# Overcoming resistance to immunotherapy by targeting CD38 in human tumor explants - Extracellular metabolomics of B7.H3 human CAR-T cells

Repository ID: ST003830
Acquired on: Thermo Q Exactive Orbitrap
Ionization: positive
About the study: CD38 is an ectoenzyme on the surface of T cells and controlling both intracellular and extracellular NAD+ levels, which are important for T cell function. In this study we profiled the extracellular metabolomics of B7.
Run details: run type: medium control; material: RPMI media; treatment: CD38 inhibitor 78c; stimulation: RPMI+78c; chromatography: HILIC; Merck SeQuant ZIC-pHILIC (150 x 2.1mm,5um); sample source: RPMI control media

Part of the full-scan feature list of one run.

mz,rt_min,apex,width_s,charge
169.109,0.58,5.7e5,6,-
115.087,0.58,5.6e5,7,-
116.082,0.58,3.9e5,6,-
209.104,0.58,3.7e5,6,-
101.071,0.60,2.2e6,6,-
85.076,0.60,1.9e6,5,-
137.082,0.60,1.7e6,6,-
110.071,0.60,1.3e6,7,-
97.076,0.60,1.1e6,6,-
103.087,0.60,1.0e6,5,-
145.097,0.60,8.6e5,6,-
170.093,0.60,7.9e5,6,-
117.066,0.60,7.3e5,6,-
155.093,0.60,6.7e5,6,-
87.055,0.60,6.6e5,5,-
102.066,0.60,6.2e5,6,-
141.077,0.60,5.4e5,6,-
126.103,0.60,5.2e5,7,-
89.071,0.60,4.4e5,6,-
131.082,0.60,4.1e5,6,-
84.056,0.60,3.8e5,6,-
144.077,0.60,3.7e5,6,-
87.092,0.60,3.6e5,6,-
98.071,0.72,3.0e6,5,-
73.076,0.72,2.0e6,5,-
101.071,0.72,1.8e6,5,-
145.097,0.72,1.0e6,5,-
117.066,0.72,7.3e5,5,-
141.077,0.72,6.2e5,5,-
102.066,0.72,5.2e5,5,-
131.082,0.72,4.5e5,5,-
116.082,0.72,3.5e5,5,-
85.076,0.96,1.6e6,5,-
103.087,0.96,5.7e5,5,-
85.076,1.06,9.0e5,6,-
145.097,1.08,5.3e5,4,-
73.076,1.10,3.4e6,4,-
98.071,1.10,3.0e6,4,-
101.071,1.10,1.5e6,5,-
137.082,1.10,1.3e6,5,-
97.076,1.10,8.9e5,5,-
117.066,1.10,6.3e5,5,-
155.093,1.10,5.7e5,5,-
102.066,1.10,5.0e5,5,-
126.103,1.10,4.3e5,6,-
87.055,1.10,4.3e5,6,-
89.071,1.10,4.0e5,4,-
141.077,1.10,4.0e5,5,-
169.109,1.10,3.8e5,5,-
131.082,1.10,3.7e5,5,-
85.076,1.16,1.9e6,4,-
103.087,1.16,8.2e5,5,-
211.181,1.18,5.0e5,68,1
85.076,1.26,2.3e6,5,-
103.087,1.26,9.6e5,5,-
144.982,1.38,4.8e5,96,-
103.087,1.40,1.5e6,4,-
101.071,1.42,2.9e6,5,-
110.071,1.42,1.8e6,12,-
97.076,1.42,1.6e6,5,-
117.066,1.42,1.2e6,5,-
151.098,1.42,1.2e6,13,-
145.097,1.42,1.1e6,5,-
113.071,1.42,1.1e6,13,-
102.066,1.42,1.1e6,5,-
87.055,1.42,8.6e5,5,-
115.087,1.42,8.5e5,5,-
139.098,1.42,7.7e5,13,-
116.082,1.42,6.5e5,5,-
89.071,1.42,6.2e5,5,-
126.103,1.42,6.2e5,12,-
142.098,1.42,5.8e5,12,-
142.061,1.42,5.6e5,5,-
220.120,1.42,5.2e5,5,-
144.077,1.42,4.9e5,5,-
111.092,1.42,4.4e5,12,-
172.108,1.42,3.5e5,17,-
136.087,1.48,1.0e6,13,-
73.076,1.54,3.2e6,5,-
140.082,1.54,2.1e6,8,-
101.071,1.54,1.9e6,6,-
137.082,1.54,1.8e6,8,-
154.098,1.54,1.3e6,13,-
97.076,1.54,1.1e6,6,-
145.097,1.54,9.8e5,6,-
167.093,1.54,8.9e5,13,-
170.093,1.54,8.7e5,8,-
179.093,1.54,8.5e5,8,-
155.093,1.54,8.2e5,7,-
117.066,1.54,7.4e5,7,-
181.109,1.54,7.0e5,13,-
102.066,1.54,6.8e5,6,-
193.109,1.54,6.4e5,7,-
141.077,1.54,6.4e5,7,-
169.109,1.54,6.3e5,8,-
123.067,1.54,6.1e5,7,-
165.077,1.54,5.8e5,12,-
194.104,1.54,5.6e5,7,-
116.082,1.54,5.1e5,7,-
197.104,1.54,5.0e5,8,-
209.104,1.54,4.7e5,8,-
183.088,1.54,4.6e5,13,-
144.113,1.54,4.5e5,8,-
206.104,1.54,4.4e5,15,-
208.120,1.54,4.3e5,8,-
131.082,1.54,4.3e5,8,-
175.098,1.54,4.2e5,8,-
89.071,1.54,3.6e5,7,-
75.055,1.54,3.5e5,13,-
84.056,1.54,3.5e5,9,-
554.177,1.60,6.3e5,14,1
934.642,1.60,3.5e5,10,1
654.333,1.61,2.9e6,10,1
663.455,1.61,1.4e6,12,1
638.337,1.61,9.5e5,9,1
702.214,1.61,7.1e5,10,1
637.306,1.61,7.1e5,10,1
371.101,1.61,5.9e5,15,1
776.232,1.61,5.5e5,12,1
621.311,1.61,4.6e5,9,1
119.086,1.63,1.6e6,3,-
680.481,1.63,1.5e6,12,1
832.586,1.63,4.4e5,13,-
850.251,1.63,3.6e5,12,1
223.064,1.63,3.6e5,13,-
810.601,1.65,1.4e6,13,1
806.570,1.65,7.6e5,13,1
836.617,1.65,7.6e5,14,1
480.316,1.65,7.4e5,12,1
455.335,1.65,6.5e5,14,1
784.585,1.65,6.4e5,10,1
566.303,1.65,5.4e5,13,1
660.578,1.65,4.8e5,13,1
388.379,1.65,4.1e5,9,-
742.637,1.67,2.9e6,9,1
760.585,1.67,2.6e6,13,1
628.183,1.67,2.0e6,13,1
786.601,1.67,1.5e6,13,1
486.347,1.67,1.5e6,12,1
684.203,1.67,1.2e6,12,1
788.616,1.67,9.9e5,12,1
450.380,1.67,9.8e5,12,-
610.184,1.67,8.3e5,10,1
741.641,1.67,7.6e5,9,-
415.342,1.67,6.2e5,10,1
420.332,1.67,4.3e5,14,-
747.594,1.67,4.1e5,8,1
811.668,1.67,4.0e5,14,1
556.442,1.67,3.7e5,15,-
359.316,1.67,3.6e5,15,-
399.251,1.69,3.4e6,13,1
713.609,1.69,3.1e6,9,-
703.575,1.69,1.9e6,15,1
691.530,1.69,1.6e6,10,1
452.285,1.69,1.5e6,12,1
808.586,1.69,1.5e6,13,1
719.561,1.69,1.4e6,10,1
834.602,1.69,1.1e6,13,1
405.321,1.69,9.2e5,12,1
331.284,1.69,8.4e5,16,1
373.295,1.69,7.8e5,14,-
369.352,1.69,7.7e5,16,1
758.570,1.69,7.4e5,12,-
812.616,1.69,7.3e5,13,1
782.570,1.69,6.4e5,13,1
536.167,1.69,5.8e5,10,1
413.307,1.69,5.5e5,9,-
790.547,1.69,5.3e5,8,1
813.685,1.69,5.2e5,13,-
584.243,1.69,4.5e5,10,1
732.552,1.69,4.3e5,14,-
818.577,1.69,4.1e5,7,-
690.533,1.69,4.0e5,12,-
341.305,1.69,3.9e5,14,-
729.591,1.69,3.6e5,8,-
460.294,1.69,3.5e5,7,-
685.578,1.71,3.6e6,9,-
422.348,1.71,2.3e6,14,1
387.311,1.71,1.9e6,14,1
355.284,1.71,1.8e6,15,1
427.303,1.71,1.6e6,17,1
343.154,1.71,1.4e6,15,1
390.322,1.71,1.2e6,13,1
313.274,1.71,1.1e6,20,1
758.222,1.71,8.0e5,15,1
424.364,1.71,7.7e5,13,-
701.560,1.71,6.0e5,13,1
468.390,1.71,6.0e5,13,-
395.277,1.71,5.6e5,21,-
512.417,1.71,5.2e5,16,-
107.086,1.71,4.7e5,17,-
769.504,1.71,4.6e5,10,-
415.183,1.71,4.4e5,7,-
76.285,1.71,3.8e5,9,-
743.279,1.71,3.6e5,14,-
418.220,1.71,3.5e5,15,-
770.502,1.73,2.0e6,12,1
397.201,1.73,8.6e5,16,1
798.534,1.73,7.1e5,13,1
380.337,1.73,6.9e5,14,-
357.147,1.73,3.5e5,15,-
101.071,1.75,3.6e6,7,-
97.076,1.75,2.9e6,7,-
110.071,1.75,2.3e6,6,-
460.270,1.75,2.2e6,14,1
115.087,1.75,1.6e6,6,-
125.082,1.75,1.5e6,6,-
126.103,1.75,1.4e6,8,-
168.113,1.75,1.2e6,8,-
141.077,1.75,1.0e6,10,-
102.066,1.75,9.9e5,12,-
138.103,1.75,9.6e5,14,-
165.114,1.75,9.2e5,6,-
142.098,1.75,9.2e5,16,-
130.098,1.75,8.6e5,9,-
116.082,1.75,8.4e5,10,-
195.124,1.75,8.0e5,9,-
164.082,1.75,7.0e5,9,-
139.087,1.75,6.3e5,12,-
415.241,1.75,4.6e5,15,-
119.083,1.75,3.9e5,13,-
140.082,1.77,3.6e6,5,-
327.253,1.77,3.5e6,16,1
137.082,1.77,3.5e6,5,-
281.138,1.77,2.9e6,16,1
151.098,1.77,2.6e6,5,-
122.071,1.77,2.6e6,6,-
154.098,1.77,2.3e6,5,-
179.093,1.77,1.7e6,6,-
136.087,1.77,1.6e6,5,-
155.093,1.77,1.6e6,6,-
126.066,1.77,1.6e6,6,-
487.281,1.77,1.6e6,5,-
163.098,1.77,1.6e6,5,-
473.265,1.77,1.5e6,7,1
167.093,1.77,1.4e6,5,-
193.109,1.77,1.4e6,7,-
181.109,1.77,1.4e6,7,-
170.093,1.77,1.4e6,6,-
152.082,1.77,1.4e6,6,-
113.071,1.77,1.3e6,7,-
169.109,1.77,1.3e6,6,-
139.098,1.77,1.3e6,10,-
145.097,1.77,1.3e6,10,-
123.067,1.77,1.2e6,6,-
117.066,1.77,1.2e6,14,-
127.087,1.77,1.1e6,8,-
138.066,1.77,1.1e6,5,-
220.119,1.77,1.1e6,7,-
194.104,1.77,1.0e6,3,-
150.103,1.77,1.0e6,7,-
165.077,1.77,9.7e5,6,-
175.098,1.77,9.4e5,7,-
207.124,1.77,9.2e5,7,-
164.093,1.77,9.0e5,8,-
184.108,1.77,8.4e5,7,-
191.093,1.77,8.2e5,3,-
360.181,1.77,8.2e5,16,1
144.113,1.77,8.2e5,10,-
205.109,1.77,8.1e5,7,-
197.104,1.77,7.9e5,6,-
153.077,1.77,7.7e5,7,-
182.093,1.77,7.3e5,7,-
195.088,1.77,7.3e5,8,-
178.109,1.77,7.2e5,8,-
168.077,1.77,6.9e5,10,-
143.082,1.77,6.4e5,10,-
183.124,1.77,6.2e5,7,-
369.263,1.77,4.3e5,14,-
404.220,1.77,4.0e5,14,-
196.108,1.77,3.8e5,7,-
448.329,1.77,3.7e5,8,-
387.193,1.79,1.9e6,15,1
135.081,1.79,1.8e6,16,-
105.034,1.79,1.7e6,15,-
362.290,1.79,1.7e6,15,1
484.191,1.79,1.3e6,12,1
275.113,1.79,1.3e6,13,-
345.264,1.79,1.2e6,15,1
441.208,1.79,1.2e6,17,1
367.246,1.79,1.1e6,16,1
329.005,1.79,1.1e6,13,-
327.008,1.79,1.0e6,13,-
327.232,1.79,9.1e5,14,1
378.264,1.79,8.4e5,13,1
380.280,1.79,6.4e5,14,-
457.239,1.79,6.3e5,17,-
535.217,1.79,5.1e5,15,-
385.235,1.79,4.9e5,14,-
353.267,1.79,4.7e5,20,-
431.161,1.79,4.7e5,13,-
353.079,1.79,4.5e5,12,-
321.242,1.79,4.4e5,13,-
404.301,1.79,4.0e5,13,-
596.365,1.79,4.0e5,5,-
440.213,1.79,3.8e5,14,-
159.065,1.79,3.8e5,13,-
330.264,1.79,3.8e5,10,-
354.264,1.79,3.8e5,12,-
118.065,1.81,3.4e6,16,-
536.213,1.81,1.9e6,15,1
458.235,1.81,1.4e6,16,1
453.168,1.81,8.6e5,17,1
295.118,1.81,6.5e5,17,-
301.216,1.81,5.1e5,13,-
303.232,1.81,4.9e5,13,-
500.278,1.81,4.5e5,15,-
341.211,1.81,4.4e5,9,-
519.186,1.81,4.2e5,15,-
162.076,1.83,2.0e6,10,-
299.162,1.83,1.2e6,8,-
570.356,1.83,1.1e6,21,1
343.227,1.83,8.4e5,14,1
383.219,1.83,7.9e5,15,-
243.183,1.83,7.5e5,17,-
319.227,1.83,7.4e5,14,-
171.138,1.83,6.1e5,10,-
321.144,1.83,5.9e5,6,-
361.237,1.83,5.2e5,10,-
510.356,1.83,5.0e5,14,-
345.243,1.83,4.7e5,15,-
271.227,1.83,4.5e5,12,-
299.222,1.83,4.2e5,12,-
518.276,1.83,4.1e5,15,-
396.202,1.83,3.9e5,13,-
293.196,1.83,3.8e5,7,-
398.242,1.83,3.8e5,14,-
106.014,1.85,2.7e6,9,-
297.242,1.85,6.8e5,12,-
325.216,1.85,5.7e5,15,-
476.278,1.85,5.2e5,10,-
267.196,1.85,4.7e5,13,-
240.121,1.85,4.6e5,7,-
483.252,1.85,4.4e5,14,-
290.171,1.85,3.8e5,10,-
285.206,1.85,3.7e5,10,-
359.221,1.86,7.7e5,13,-
606.345,1.86,7.6e5,14,-
238.180,1.86,7.5e5,8,-
351.180,1.86,7.3e5,9,-
337.237,1.86,6.0e5,9,-
276.196,1.86,5.9e5,8,-
279.232,1.86,4.0e5,13,-
98.071,1.88,3.4e6,5,-
73.076,1.88,3.4e6,6,-
524.373,1.88,3.3e6,17,-
101.071,1.88,2.2e6,5,-
316.212,1.88,1.5e6,12,1
353.230,1.88,1.4e6,8,-
137.082,1.88,1.4e6,5,-
239.128,1.88,1.0e6,8,-
459.251,1.88,8.2e5,10,-
335.221,1.88,7.0e5,10,-
396.274,1.88,6.3e5,8,-
235.154,1.88,5.6e5,6,-
280.137,1.88,5.0e5,8,-
269.211,1.88,4.9e5,8,-
167.107,1.88,4.2e5,5,-
375.216,1.88,4.1e5,9,-
508.341,1.88,4.0e5,9,-
309.227,1.88,4.0e5,5,-
357.236,1.88,3.9e5,7,-
480.345,1.88,3.6e5,7,-
652.412,1.90,1.9e6,14,-
104.107,1.90,1.6e6,14,-
192.138,1.90,1.4e6,8,-
295.227,1.90,1.3e6,10,-
313.237,1.90,8.8e5,9,-
390.071,1.90,8.2e5,7,-
163.133,1.90,7.7e5,5,-
296.131,1.90,6.9e5,6,-
279.134,1.90,6.1e5,6,-
101.060,1.90,5.9e5,7,-
401.262,1.90,5.3e5,7,-
269.138,1.90,4.5e5,7,-
319.074,1.90,4.3e5,6,-
401.230,1.90,4.2e5,7,-
288.171,1.90,3.8e5,8,-
423.275,1.90,3.5e5,8,-
331.248,1.92,1.6e6,8,-
251.185,1.92,1.6e6,13,-
349.122,1.92,1.3e6,6,-
113.060,1.92,9.8e5,7,-
180.066,1.92,7.9e5,6,-
446.297,1.92,5.7e5,6,-
494.325,1.94,3.2e6,14,1
608.386,1.94,2.9e6,11,-
696.438,1.94,1.2e6,14,-
568.340,1.94,1.1e6,18,-
468.309,1.94,1.0e6,17,-
86.097,1.94,6.5e5,28,-
377.231,1.94,5.8e5,10,-
517.332,1.96,2.5e6,9,1
176.061,1.96,2.2e6,10,-
500.305,1.96,1.1e6,11,-
210.149,1.96,1.0e6,10,-
544.340,1.96,8.9e5,17,-
482.294,1.96,6.7e5,8,-
220.133,1.96,6.0e5,10,-
398.115,1.98,3.5e6,13,-
